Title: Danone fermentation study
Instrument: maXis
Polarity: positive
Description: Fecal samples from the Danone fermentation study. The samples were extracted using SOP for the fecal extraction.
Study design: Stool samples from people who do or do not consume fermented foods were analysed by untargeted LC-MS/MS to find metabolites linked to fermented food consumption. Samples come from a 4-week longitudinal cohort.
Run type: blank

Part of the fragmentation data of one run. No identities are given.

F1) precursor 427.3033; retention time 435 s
117.0935 [0.07]
186.9100 [0.07]
311.2980 [0.10]
362.7538 [0.07]
366.1981 [0.08]
367.1601 [0.07]
412.2677 [0.07]
425.2129 [0.24]
425.3754 [0.10]
427.3023 [1.00]

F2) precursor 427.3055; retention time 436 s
180.9923 [0.04]
262.9042 [0.05]
305.0550 [0.04]
326.9498 [0.04]
383.2596 [0.04]
390.3433 [0.04]
421.8832 [0.05]
425.2061 [0.11]
425.3740 [0.06]
427.3058 [1.00]

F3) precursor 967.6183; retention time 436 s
224.0084 [0.06]
338.8235 [0.06]
368.8227 [0.07]
510.7346 [0.06]
677.0391 [0.06]
706.4140 [0.07]
921.6190 [0.14]
922.6171 [0.08]
964.6772 [0.09]
967.6190 [1.00]

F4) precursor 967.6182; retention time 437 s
87.0449 [0.13]
101.0944 [0.03]
211.1346 [0.03]
577.0386 [0.03]
740.7596 [0.04]
921.6245 [0.10]
922.6196 [0.07]
963.6821 [0.09]
964.6883 [0.05]
967.6202 [1.00]

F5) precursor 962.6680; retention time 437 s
87.0422 [0.74]
244.8741 [0.26]
316.0226 [0.29]
337.1090 [0.20]
337.2180 [0.19]
343.9671 [0.21]
344.8358 [0.21]
604.1602 [0.19]
667.9297 [0.21]
962.6686 [1.00]

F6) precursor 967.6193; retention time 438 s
87.0434 [0.03]
258.1046 [0.04]
705.4517 [0.04]
885.0068 [0.03]
921.6077 [0.05]
922.6153 [0.05]
953.0589 [0.03]
963.6582 [0.09]
964.6620 [0.09]
967.6179 [1.00]

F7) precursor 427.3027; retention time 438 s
147.1161 [0.09]
307.9781 [0.09]
324.8144 [0.09]
366.8983 [0.06]
411.2738 [0.14]
425.1794 [0.07]
425.2130 [0.16]
425.2840 [0.09]
425.3219 [0.10]
427.3051 [1.00]

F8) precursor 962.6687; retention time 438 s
87.0446 [0.93]
107.0518 [0.34]
337.1105 [0.45]
357.1849 [0.35]
514.9158 [0.40]
636.9980 [0.34]
921.6208 [0.42]
953.2155 [0.42]
960.6096 [0.34]
962.6713 [1.00]

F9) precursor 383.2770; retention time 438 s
164.9301 [0.13]
226.2095 [0.05]
268.2682 [0.04]
284.8956 [0.06]
306.8729 [0.04]
323.3177 [0.06]
331.2069 [0.05]
353.8625 [0.08]
381.1307 [0.12]
383.2755 [1.00]

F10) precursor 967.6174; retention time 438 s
87.0390 [0.06]
164.9318 [0.04]
252.2751 [0.05]
262.9061 [0.04]
412.8553 [0.04]
770.9661 [0.04]
863.0992 [0.04]
921.6187 [0.08]
963.6468 [0.09]
967.6179 [1.00]

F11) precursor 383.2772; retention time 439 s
95.0093 [0.06]
205.0141 [0.07]
211.0047 [0.04]
226.8822 [0.04]
249.1537 [0.05]
257.1411 [0.05]
284.8926 [0.04]
363.3237 [0.05]
381.1908 [0.07]
383.2793 [1.00]

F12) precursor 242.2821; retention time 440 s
85.1016 [0.03]
105.0338 [0.03]
114.9535 [0.03]
125.0196 [0.03]
142.9453 [0.11]
191.1422 [0.04]
196.9631 [0.02]
226.1836 [0.04]
237.1076 [0.04]
242.2840 [1.00]

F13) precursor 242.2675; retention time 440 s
85.1026 [0.37]
86.1065 [0.18]
105.0341 [0.19]
124.9390 [0.17]
142.9495 [1.00]

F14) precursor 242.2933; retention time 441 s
85.0996 [0.83]
89.0575 [0.31]
99.1153 [0.64]
142.9529 [1.00]
225.1419 [0.23]

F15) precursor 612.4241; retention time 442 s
87.0451 [1.00]
102.0553 [0.57]
161.1316 [0.53]
244.1705 [0.57]
254.8955 [0.57]
336.9960 [0.55]
351.2590 [0.64]
366.1424 [0.57]
396.8994 [0.79]
563.4000 [0.53]

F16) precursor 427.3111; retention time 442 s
107.0485 [0.26]
279.9365 [0.29]
281.1327 [0.37]
288.7945 [0.30]
308.8736 [0.36]
350.9015 [0.26]
406.8222 [0.27]
407.3022 [0.27]
425.2145 [1.00]
425.2901 [0.43]

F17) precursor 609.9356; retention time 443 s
117.0935 [1.00]
164.9327 [0.70]
175.1245 [0.25]
274.8648 [0.29]
289.0385 [0.29]
371.2368 [0.34]
464.7928 [0.34]
494.9020 [0.41]
564.8377 [0.30]
601.9125 [0.29]

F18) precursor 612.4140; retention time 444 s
117.0957 [0.07]
186.1273 [0.06]
302.2068 [0.04]
331.1095 [0.04]
331.2338 [0.07]
337.1100 [0.07]
365.1188 [0.04]
595.4382 [0.04]
609.9296 [0.07]
612.4192 [1.00]

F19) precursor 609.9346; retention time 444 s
117.0907 [0.53]
157.1269 [0.58]
215.1418 [1.00]
255.1606 [0.75]
283.3018 [0.64]
311.2175 [0.58]
337.1033 [0.91]
441.9608 [0.51]
598.9716 [0.55]
609.9381 [0.81]

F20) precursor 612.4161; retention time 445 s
117.0913 [0.28]
175.1344 [0.09]
186.1268 [0.13]
205.0491 [0.06]
209.0924 [0.06]
244.1695 [0.06]
292.8685 [0.06]
337.0997 [0.14]
610.4617 [0.16]
612.4139 [1.00]

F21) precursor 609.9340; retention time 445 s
117.0920 [0.42]
164.9273 [0.22]
175.1350 [1.00]
186.1258 [0.26]
215.1536 [0.23]
233.1748 [0.50]
242.1908 [0.24]
268.1665 [0.22]
569.5536 [0.29]
571.0175 [0.23]

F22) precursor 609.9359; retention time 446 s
117.0920 [0.87]
175.1310 [0.98]
186.1225 [0.64]
215.1416 [0.57]
292.2374 [0.64]
331.7357 [0.85]
337.1089 [1.00]
339.1073 [0.62]
505.8525 [0.60]
530.8007 [0.68]

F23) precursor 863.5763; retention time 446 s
157.1323 [0.11]
164.9324 [0.08]
314.2158 [0.09]
370.2234 [0.11]
395.2584 [0.06]
547.9120 [0.07]
558.9426 [0.07]
817.5660 [0.08]
820.5820 [0.07]
863.5730 [1.00]

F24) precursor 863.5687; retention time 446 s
245.2287 [0.05]
337.1008 [0.11]
365.1222 [0.05]
366.7996 [0.08]
481.2890 [0.05]
628.7738 [0.07]
817.5908 [0.10]
818.5710 [0.06]
859.6269 [0.08]
863.5686 [1.00]

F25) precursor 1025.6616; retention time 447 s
87.0435 [0.06]
300.7874 [0.07]
337.1041 [0.10]
365.1272 [0.08]
858.1686 [0.08]
979.6350 [0.09]
980.6769 [0.07]
1009.8274 [0.07]
1021.7176 [0.15]
1025.6669 [1.00]

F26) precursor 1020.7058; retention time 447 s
87.0359 [0.57]
87.0478 [0.61]
203.1295 [0.64]
366.1576 [0.95]
366.8203 [0.73]
371.0970 [0.73]
807.3207 [0.61]
921.5944 [0.91]
979.6774 [1.00]
1020.7009 [0.70]

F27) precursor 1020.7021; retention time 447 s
87.0446 [0.88]
262.9042 [0.18]
265.2504 [0.18]
337.1054 [0.25]
357.1821 [0.22]
382.8626 [0.22]
575.0125 [0.16]
918.5318 [0.18]
979.6490 [0.35]
1020.7105 [1.00]

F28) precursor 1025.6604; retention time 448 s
87.0447 [0.08]
213.1073 [0.03]
382.8138 [0.04]
562.5967 [0.04]
922.6311 [0.06]
980.6589 [0.05]
980.6985 [0.04]
987.3527 [0.04]
1021.7130 [0.09]
1025.6584 [1.00]

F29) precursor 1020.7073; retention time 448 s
87.0429 [0.75]
142.9450 [0.25]
188.8991 [0.21]
260.1255 [0.25]
357.1699 [0.19]
365.1317 [0.60]
366.1427 [0.21]
678.7089 [0.21]
979.6452 [0.31]
1020.7138 [1.00]

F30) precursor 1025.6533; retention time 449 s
164.9304 [0.06]
203.1196 [0.04]
260.9830 [0.03]
415.3625 [0.05]
545.3597 [0.04]
933.6434 [0.04]
979.6628 [0.04]
980.6561 [0.03]
1021.7045 [0.15]
1025.6570 [1.00]

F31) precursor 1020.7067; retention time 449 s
142.9502 [0.25]
390.8160 [0.20]
512.4905 [0.27]
529.9890 [0.23]
553.3289 [0.21]
921.5956 [0.20]
929.0806 [0.22]
979.6442 [0.74]
980.6356 [0.21]
1020.7122 [1.00]

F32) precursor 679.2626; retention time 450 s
243.1055 [0.06]
337.1021 [0.30]
338.1137 [0.13]
341.2454 [0.04]
365.1358 [1.00]
366.1366 [0.28]
498.9588 [0.04]
522.7186 [0.05]
580.1000 [0.04]
677.4116 [0.09]

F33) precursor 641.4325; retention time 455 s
81.0362 [0.10]
203.1191 [0.10]
215.1483 [0.13]
228.9138 [0.11]
257.1589 [0.13]
311.2983 [0.15]
364.8151 [0.10]
601.4780 [0.10]
631.4343 [0.11]
641.4338 [1.00]

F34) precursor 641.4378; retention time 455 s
133.0891 [0.09]
157.0956 [0.05]
244.1748 [0.07]
331.2398 [0.06]
337.1067 [0.10]
340.3634 [0.06]
505.3434 [0.05]
631.4685 [0.07]
638.9619 [0.12]
641.4365 [1.00]

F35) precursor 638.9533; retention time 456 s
117.0904 [0.41]
215.1533 [0.30]
233.1746 [0.46]
273.1954 [0.27]
283.2618 [1.00]
331.2523 [0.31]
603.0185 [0.27]
630.4501 [0.84]
631.4519 [0.31]
638.9561 [0.64]

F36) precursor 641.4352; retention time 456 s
117.0849 [0.03]
186.1304 [0.05]
215.1422 [0.06]
273.1879 [0.07]
337.1078 [0.03]
505.3273 [0.03]
531.9667 [0.03]
638.9531 [0.03]
639.4632 [0.06]
641.4357 [1.00]

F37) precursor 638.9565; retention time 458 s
233.1736 [0.63]
244.1643 [0.69]
273.1860 [0.68]
283.2695 [0.86]
284.2669 [0.88]
309.2815 [0.45]
367.1422 [0.38]
381.1538 [0.42]
636.5772 [0.44]
638.9641 [1.00]

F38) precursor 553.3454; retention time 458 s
81.0312 [0.17]
87.0443 [0.31]
337.1044 [0.26]
338.1151 [0.11]
341.2025 [0.15]
371.1010 [0.16]
550.6339 [0.39]
550.8779 [0.15]
551.6309 [0.15]
553.3480 [1.00]

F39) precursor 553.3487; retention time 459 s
87.0431 [0.10]
121.1029 [0.05]
273.1959 [0.05]
337.1015 [0.16]
365.1584 [0.05]
527.9973 [0.07]
530.3435 [0.11]
550.6315 [0.26]
551.6279 [0.12]
553.3444 [1.00]

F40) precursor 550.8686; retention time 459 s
87.0282 [0.22]
87.0451 [1.00]
135.0991 [0.17]
141.1282 [0.16]
146.0933 [0.16]
314.8552 [0.17]
337.1046 [0.53]
337.2165 [0.16]
347.1418 [0.17]
550.8641 [0.33]

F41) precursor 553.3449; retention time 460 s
87.0433 [0.26]
100.0728 [0.08]
200.1270 [0.17]
203.0156 [0.07]
203.1273 [0.08]
337.1051 [0.19]
415.2549 [0.08]
550.6284 [0.29]
551.6338 [0.17]
553.3455 [1.00]

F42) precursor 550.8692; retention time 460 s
87.0452 [1.00]
101.0613 [0.33]
168.0164 [0.30]
176.1459 [0.24]
200.1254 [0.37]
258.1707 [0.27]
298.3470 [0.41]
337.1071 [0.38]
415.2251 [0.27]
546.2293 [0.29]

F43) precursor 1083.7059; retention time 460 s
87.0439 [0.09]
203.1301 [0.08]
337.1055 [0.08]
1037.6738 [0.11]
1037.8876 [0.06]
1038.7046 [0.08]
1079.6522 [0.09]
1079.7568 [0.11]
1080.7900 [0.10]
1083.7006 [1.00]

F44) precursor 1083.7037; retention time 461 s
88.0503 [0.05]
145.0886 [0.04]
241.0968 [0.04]
255.9953 [0.05]
532.7525 [0.04]
860.3697 [0.04]
1079.1339 [0.04]
1079.7537 [0.09]
1080.7279 [0.07]
1083.7036 [1.00]

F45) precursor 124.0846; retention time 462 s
123.0912 [0.27]
124.0377 [0.05]
124.0864 [1.00]

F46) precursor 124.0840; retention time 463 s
83.0613 [0.03]
115.9650 [0.05]
116.9735 [0.03]
124.0872 [1.00]

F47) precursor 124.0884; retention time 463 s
113.0491 [0.03]
124.0870 [1.00]

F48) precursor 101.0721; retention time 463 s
89.0006 [0.06]
98.0088 [0.11]
101.0712 [1.00]

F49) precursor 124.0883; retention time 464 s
123.0918 [0.51]
124.0403 [0.03]
124.0597 [0.04]
124.0869 [1.00]

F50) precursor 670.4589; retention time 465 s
117.0825 [0.07]
159.1464 [0.07]
164.9305 [0.07]
175.1350 [0.09]
215.1608 [0.08]
311.2991 [0.10]
389.2711 [0.10]
667.9792 [0.09]
668.4993 [0.09]
670.4578 [1.00]

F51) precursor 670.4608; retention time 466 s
81.0275 [0.06]
117.0927 [0.07]
142.9521 [0.06]
186.1242 [0.10]
282.2854 [0.06]
659.4604 [0.06]
667.9926 [0.22]
668.4837 [0.05]
668.6543 [0.08]
670.4579 [1.00]

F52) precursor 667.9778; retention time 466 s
117.0875 [0.61]
164.9350 [0.66]
180.9110 [0.43]
186.1248 [1.00]
244.1677 [0.77]
309.2803 [0.55]
311.2918 [0.78]
366.1395 [0.49]
412.3302 [0.43]
604.2535 [0.49]

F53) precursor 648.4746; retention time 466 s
117.0922 [0.14]
122.9826 [0.03]
175.1369 [0.05]
233.1773 [0.10]
262.1790 [0.03]
262.2069 [0.04]
291.2201 [0.04]
337.0459 [0.04]
337.1026 [1.00]
338.1086 [0.14]

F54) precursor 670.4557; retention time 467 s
117.0908 [0.14]
175.1313 [0.09]
186.1228 [0.13]
215.1457 [0.04]
244.1668 [0.06]
313.1976 [0.05]
667.9491 [0.05]
667.9930 [0.07]
668.4824 [0.09]
670.4539 [1.00]

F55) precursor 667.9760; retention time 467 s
117.0914 [1.00]
161.1061 [0.48]
186.1255 [0.98]
255.1599 [0.64]
291.2103 [0.74]
309.2815 [0.48]
311.2860 [0.69]
312.3031 [0.68]
349.2621 [0.51]
619.3843 [0.49]

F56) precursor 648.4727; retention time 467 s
117.0900 [0.08]
175.1310 [0.18]
191.1051 [0.03]
233.1755 [0.09]
234.1751 [0.03]
262.1775 [0.03]
337.0537 [0.04]
337.1063 [1.00]
338.1118 [0.16]
365.1336 [0.04]

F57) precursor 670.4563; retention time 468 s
117.0906 [0.08]
142.0349 [0.03]
175.1279 [0.03]
333.7160 [0.03]
659.4568 [0.04]
659.9773 [0.04]
667.1199 [0.03]
667.9672 [0.12]
668.4757 [0.11]
670.4568 [1.00]

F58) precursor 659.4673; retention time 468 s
115.0740 [0.17]
117.0909 [1.00]
175.1342 [0.39]
186.1278 [0.15]
215.1516 [0.17]
288.9277 [0.13]
302.2099 [0.20]
309.2838 [0.55]
465.3735 [0.16]
621.4287 [0.18]

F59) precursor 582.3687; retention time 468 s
87.0431 [0.16]
88.0480 [0.05]
198.1243 [0.10]
258.1625 [0.05]
287.6945 [0.05]
404.8505 [0.05]
545.3658 [0.05]
579.8846 [0.08]
580.4069 [0.05]
582.3660 [1.00]

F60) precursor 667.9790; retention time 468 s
117.0835 [0.83]
175.1330 [0.78]
186.1245 [1.00]
215.1498 [0.80]
244.1667 [0.79]
369.2537 [0.66]
621.4187 [0.58]
659.9510 [0.51]
664.6154 [0.47]
667.9771 [0.79]
